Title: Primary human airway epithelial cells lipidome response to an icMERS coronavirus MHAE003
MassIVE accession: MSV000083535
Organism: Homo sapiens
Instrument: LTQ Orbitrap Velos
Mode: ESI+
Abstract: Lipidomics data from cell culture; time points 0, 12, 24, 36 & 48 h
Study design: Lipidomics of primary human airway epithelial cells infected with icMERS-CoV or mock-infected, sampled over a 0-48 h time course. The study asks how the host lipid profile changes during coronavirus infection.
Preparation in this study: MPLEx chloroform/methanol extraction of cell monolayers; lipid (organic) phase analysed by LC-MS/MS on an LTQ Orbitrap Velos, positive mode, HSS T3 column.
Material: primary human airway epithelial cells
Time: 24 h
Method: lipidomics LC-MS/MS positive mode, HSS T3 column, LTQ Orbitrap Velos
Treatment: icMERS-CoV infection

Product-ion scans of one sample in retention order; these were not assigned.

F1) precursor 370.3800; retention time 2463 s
1) 95.085 / 4
2) 109.101 / 4
3) 116.968 / 21
4) 195.035 / 100
5) 268.947 / 6
6) 282.313 / 8
7) 300.325 / 21
8) 310.996 / 5
9) 340.356 / 5
10) 352.361 / 11

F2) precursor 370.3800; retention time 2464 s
1) 99.078 / 4
2) 157.202 / 3
3) 195.080 / 12
4) 244.279 / 5
5) 295.227 / 9
6) 300.348 / 23
7) 310.362 / 15
8) 311.151 / 7
9) 314.332 / 5
10) 323.141 / 5
11) 324.306 / 12
12) 325.336 / 47
13) 328.868 / 38
14) 340.400 / 7
15) 342.373 / 71
16) 352.345 / 100
17) 353.239 / 35

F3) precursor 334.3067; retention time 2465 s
1) 96.093 / 5
2) 99.134 / 13
3) 109.083 / 14
4) 113.054 / 5
5) 123.077 / 13
6) 140.139 / 8
7) 149.132 / 10
8) 165.107 / 10
9) 171.129 / 7
10) 190.082 / 6
11) 207.147 / 7
12) 214.238 / 9
13) 222.184 / 15
14) 234.174 / 6
15) 235.235 / 6
16) 249.110 / 7
17) 257.150 / 5
18) 274.169 / 14
19) 277.084 / 13
20) 291.228 / 10
21) 316.280 / 100
22) 317.275 / 27

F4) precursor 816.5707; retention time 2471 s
1) 184.081 / 7
2) 631.700 / 20
3) 662.636 / 13
4) 780.775 / 18
5) 782.714 / 29
6) 798.697 / 100
7) 799.836 / 5

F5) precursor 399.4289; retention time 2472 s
1) 129.059 / 7
2) 199.044 / 16
3) 231.151 / 18
4) 255.168 / 23
5) 267.197 / 3
6) 273.193 / 19
7) 296.353 / 4
8) 299.183 / 100
9) 300.086 / 4
10) 339.278 / 5
11) 341.342 / 4
12) 343.381 / 5
13) 367.370 / 3
14) 381.319 / 49
15) 382.438 / 10

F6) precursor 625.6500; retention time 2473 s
1) 312.333 / 49
2) 313.326 / 100
3) 314.315 / 50
4) 569.374 / 3
5) 607.428 / 4

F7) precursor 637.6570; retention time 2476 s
1) 312.378 / 23
2) 326.368 / 100
3) 327.139 / 6
4) 581.353 / 10

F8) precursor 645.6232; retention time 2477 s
1) 133.098 / 20
2) 160.153 / 17
3) 172.132 / 18
4) 202.248 / 20
5) 225.049 / 19
6) 312.324 / 29
7) 491.388 / 28
8) 499.360 / 23
9) 533.386 / 100
10) 598.509 / 77
11) 630.481 / 38

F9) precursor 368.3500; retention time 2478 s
1) 305.326 / 5
2) 323.351 / 84
3) 340.387 / 100
4) 350.399 / 11

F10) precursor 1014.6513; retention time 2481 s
1) 510.555 / 12
2) 528.637 / 100
3) 529.530 / 3
4) 690.616 / 29
5) 852.573 / 49
6) 929.753 / 7
7) 996.836 / 6
8) 997.779 / 6

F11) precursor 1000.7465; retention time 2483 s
1) 227.156 / 66
2) 255.201 / 100
3) 299.265 / 5
4) 359.254 / 5
5) 387.361 / 6
6) 983.944 / 10

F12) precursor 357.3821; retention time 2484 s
1) 189.167 / 4
2) 245.217 / 11
3) 269.079 / 4
4) 272.924 / 3
5) 301.212 / 8
6) 312.327 / 100
7) 338.413 / 6
8) 339.294 / 34
9) 340.317 / 70

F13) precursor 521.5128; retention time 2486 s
1) 109.144 / 6
2) 121.056 / 6
3) 191.160 / 18
4) 209.111 / 6
5) 221.152 / 5
6) 239.228 / 14
7) 285.270 / 17
8) 341.353 / 19
9) 385.461 / 5
10) 401.475 / 8
11) 433.368 / 5
12) 447.450 / 7
13) 448.693 / 7
14) 461.419 / 18
15) 463.518 / 12
16) 465.501 / 8
17) 475.561 / 7
18) 485.473 / 11
19) 503.480 / 100
20) 504.473 / 39
21) 505.346 / 6
22) 512.924 / 8

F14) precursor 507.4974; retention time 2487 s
1) 225.078 / 4
2) 227.187 / 56
3) 227.941 / 7
4) 253.177 / 7
5) 255.254 / 58
6) 256.169 / 5
7) 363.418 / 5
8) 447.485 / 7
9) 449.466 / 4
10) 471.505 / 17
11) 489.514 / 100
12) 490.411 / 8
13) 498.898 / 53
14) 499.515 / 9

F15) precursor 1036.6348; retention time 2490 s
1) 527.337 / 3
2) 874.786 / 100
3) 875.754 / 34

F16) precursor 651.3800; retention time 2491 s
1) 184.073 / 19
2) 185.076 / 5
3) 389.150 / 3
4) 427.129 / 4
5) 455.161 / 5
6) 483.192 / 29
7) 511.223 / 6
8) 539.254 / 100
9) 595.316 / 13

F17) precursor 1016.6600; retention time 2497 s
1) 510.915 / 7
2) 512.677 / 13
3) 528.627 / 42
4) 529.641 / 43
5) 530.614 / 81
6) 690.818 / 19
7) 691.730 / 18
8) 692.757 / 11
9) 704.759 / 8
10) 724.482 / 6
11) 820.667 / 9
12) 852.681 / 12
13) 853.784 / 27
14) 854.766 / 100
15) 916.064 / 6
16) 931.900 / 6
17) 953.734 / 10
18) 956.700 / 6
19) 978.499 / 6
20) 981.288 / 14
21) 998.765 / 19
22) 1007.650 / 8

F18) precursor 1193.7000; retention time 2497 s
1) 900.598 / 13
2) 901.601 / 43
3) 902.604 / 100
4) 1149.707 / 8
5) 1193.704 / 7

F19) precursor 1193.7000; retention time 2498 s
1) 900.735 / 17
2) 901.794 / 44
3) 902.755 / 100
4) 903.596 / 4
5) 1175.871 / 6

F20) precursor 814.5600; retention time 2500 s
1) 184.099 / 20
2) 433.315 / 8
3) 435.328 / 10
4) 436.257 / 8
5) 461.445 / 9
6) 485.380 / 4
7) 486.346 / 10
8) 488.370 / 5
9) 629.693 / 63
10) 630.745 / 4
11) 632.301 / 5
12) 660.603 / 11
13) 671.766 / 8
14) 729.672 / 6
15) 737.585 / 4
16) 755.661 / 24
17) 756.746 / 6
18) 770.650 / 5
19) 778.710 / 9
20) 780.742 / 32
21) 796.735 / 100
22) 797.730 / 19

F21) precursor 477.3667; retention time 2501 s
1) 151.092 / 5
2) 165.211 / 3
3) 193.242 / 3
4) 265.330 / 5
5) 305.293 / 3
6) 351.425 / 4
7) 357.358 / 4
8) 361.353 / 5
9) 401.708 / 5
10) 403.393 / 7
11) 415.489 / 5
12) 417.430 / 9
13) 419.482 / 11
14) 421.451 / 13
15) 433.479 / 6
16) 441.470 / 6
17) 442.437 / 3
18) 459.472 / 100
19) 460.406 / 29

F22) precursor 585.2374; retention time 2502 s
1) 211.191 / 22
2) 340.049 / 17
3) 567.059 / 8
4) 568.206 / 100

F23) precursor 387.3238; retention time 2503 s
1) 173.070 / 8
2) 201.118 / 100
3) 219.140 / 7
4) 331.180 / 6
5) 369.373 / 6

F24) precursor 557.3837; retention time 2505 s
1) 335.326 / 4
2) 356.345 / 5
3) 371.361 / 4
4) 372.320 / 6
5) 440.533 / 3
6) 445.310 / 4
7) 472.307 / 4
8) 483.392 / 5
9) 495.167 / 4
10) 497.389 / 11
11) 499.415 / 7
12) 500.524 / 5
13) 501.410 / 44
14) 512.619 / 5
15) 521.467 / 11
16) 522.415 / 8
17) 524.822 / 5
18) 529.747 / 4
19) 538.528 / 32
20) 539.553 / 100
21) 540.532 / 51
22) 549.159 / 7

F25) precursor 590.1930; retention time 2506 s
1) 95.086 / 6
2) 96.080 / 5
3) 133.085 / 24
4) 165.093 / 7
5) 167.065 / 6
6) 209.113 / 6
7) 247.204 / 6
8) 264.148 / 7
9) 291.233 / 12
10) 350.832 / 6
11) 353.664 / 5
12) 357.269 / 5
13) 399.194 / 5
14) 488.340 / 5
15) 546.822 / 6
16) 590.193 / 100

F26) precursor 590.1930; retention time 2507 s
1) 307.331 / 4
2) 308.376 / 5
3) 337.281 / 4
4) 366.419 / 3
5) 449.487 / 9
6) 460.386 / 4
7) 505.328 / 4
8) 512.596 / 4
9) 527.624 / 6
10) 529.715 / 9
11) 530.555 / 6
12) 531.543 / 5
13) 532.513 / 6
14) 533.467 / 3
15) 553.755 / 4
16) 554.559 / 5
17) 555.522 / 4
18) 558.672 / 3
19) 559.822 / 5
20) 571.600 / 25
21) 572.521 / 49
22) 573.465 / 100

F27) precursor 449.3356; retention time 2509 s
1) 109.105 / 4
2) 133.123 / 4
3) 135.176 / 3
4) 147.043 / 7
5) 148.112 / 5
6) 151.087 / 6
7) 165.075 / 54
8) 179.146 / 4
9) 183.084 / 30
10) 305.350 / 5
11) 337.324 / 4
12) 347.380 / 3
13) 349.384 / 3
14) 389.288 / 6
15) 393.453 / 10
16) 413.480 / 15
17) 430.435 / 5
18) 431.442 / 100
19) 432.441 / 8
20) 433.273 / 4

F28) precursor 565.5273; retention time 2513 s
1) 337.253 / 5
2) 371.165 / 20
3) 424.484 / 6
4) 465.420 / 7
5) 473.334 / 4
6) 477.347 / 8
7) 481.311 / 5
8) 491.492 / 8
9) 501.338 / 4
10) 505.385 / 27
11) 506.458 / 12
12) 507.522 / 29
13) 509.420 / 6
14) 519.680 / 5
15) 520.648 / 5
16) 521.910 / 6
17) 529.479 / 15
18) 530.460 / 8
19) 533.282 / 4
20) 547.466 / 100
21) 548.464 / 35
22) 554.559 / 6

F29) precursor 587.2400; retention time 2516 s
1) 211.174 / 34
2) 212.243 / 7
3) 213.249 / 4
4) 339.895 / 3
5) 341.007 / 4
6) 342.068 / 7
7) 527.301 / 7
8) 529.489 / 5
9) 545.559 / 3
10) 551.540 / 5
11) 569.703 / 70
12) 570.401 / 100

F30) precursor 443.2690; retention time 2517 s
1) 331.145 / 10
2) 387.207 / 52
3) 443.269 / 100
